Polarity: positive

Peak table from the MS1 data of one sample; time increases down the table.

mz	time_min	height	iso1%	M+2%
253.904	17.88	5.5e1	-	-
174.959	17.88	4.7e1	-	-
430.733	17.88	1.8e1	-	-
131.930	17.89	8.7e1	-	-
174.955	17.89	4.8e1	-	-
425.760	17.89	3.3e1	-	-
212.877	17.89	2.3e1	-	-
133.931	17.90	3.6e1	-	-
223.990	17.91	3.3e1	-	-
129.952	17.91	2.5e1	-	-
199.984	17.92	5.2e1	-	-
156.966	17.92	4.4e1	-	-
270.882	17.93	4.4e1	-	-
169.978	17.94	6.7e1	-	-
294.856	17.94	1.7e1	-	-
112.016	17.94	4.2e1	-	-
137.980	17.94	2.9e1	-	-
117.934	17.94	2.7e1	-	-
102.015	17.94	2.5e1	-	-
163.991	17.94	1.8e1	-	-
110.518	17.95	3.3e1	-	-
137.962	17.95	1.8e1	-	-
139.966	17.96	7.5e1	-	-
512.817	17.96	3.5e1	-	-
199.988	17.96	3.1e1	-	-
453.782	17.97	6.3e1	-	-
275.890	17.97	5.9e1	-	-
171.992	17.98	7.3e1	-	-
159.968	17.98	7.1e1	-	-
114.968	17.98	6.4e1	-	-
304.891	17.98	4.2e1	-	-
453.778	17.99	6.9e1	-	-
102.020	17.99	2.0e1	-	-
127.454	17.99	1.7e1	-	-
217.865	17.99	1.7e1	-	-
147.968	18.00	7.4e1	-	-
126.965	18.00	2.7e1	-	-
242.882	18.00	1.9e1	-	-
127.966	18.00	1.9e1	-	-
263.861	18.01	3.6e1	-	-
144.982	18.01	3.4e1	-	-
140.960	18.01	2.6e1	-	-
112.959	18.02	6.7e1	-	-
183.979	18.03	2.6e1	-	-
480.716	18.03	2.5e1	-	-
300.901	18.03	1.8e1	-	-
408.784	18.04	7.6e1	-	-
147.966	18.04	5.7e1	-	-
137.990	18.04	2.0e1	-	-
361.792	18.04	1.9e1	-	-
256.892	18.05	2.7e1	-	-
453.784	18.06	5.1e1	-	-
145.931	18.07	4.9e1	-	-
259.887	18.08	4.5e1	-	-
318.791	18.08	3.2e1	-	-
158.000	18.08	2.4e1	-	-
117.934	18.09	3.0e1	-	-
363.781	18.10	6.4e1	-	-
114.967	18.11	6.7e1	-	-
117.939	18.13	3.3e1	-	-
112.961	18.14	4.6e1	-	-
159.969	18.16	5.8e1	-	-
184.983	18.16	2.5e1	-	-
285.893	18.16	2.0e1	-	-
218.872	18.16	1.9e1	-	-
263.865	18.18	4.2e1	-	-
142.962	18.19	7.5e1	-	-
145.934	18.19	4.9e1	-	-
115.967	18.19	4.3e1	-	-
318.790	18.19	3.2e1	-	-
100.507	18.19	2.2e1	-	-
363.791	18.20	5.9e1	14	-
318.796	18.20	2.8e1	-	-
159.966	18.21	6.4e1	-	-
263.868	18.22	4.1e1	-	-
110.018	18.23	5.6e1	-	-
145.930	18.23	3.4e1	-	-
112.014	18.23	1.9e1	-	-
186.959	18.26	7.6e1	-	-
259.891	18.27	3.4e1	-	-
143.960	18.28	5.0e1	-	-
244.872	18.28	2.5e1	-	-
118.948	18.28	1.7e1	-	-
241.886	18.31	2.1e1	-	-
186.956	18.34	4.9e1	-	-
111.022	18.36	1.9e1	-	-
100.509	18.36	1.7e1	-	-
263.864	18.38	4.2e1	-	-
145.929	18.39	3.3e1	-	-
139.964	18.40	5.9e1	-	-
363.788	18.41	2.1e1	-	-
184.988	18.43	1.9e1	-	-
111.971	18.44	3.3e1	-	-
235.871	18.47	2.0e1	-	-
142.960	18.48	4.3e1	-	-
184.985	18.49	1.9e1	-	-
258.882	18.50	6.6e1	-	-
408.792	18.51	2.1e1	-	-
159.964	18.53	3.2e1	-	-
135.946	18.53	2.8e1	-	-
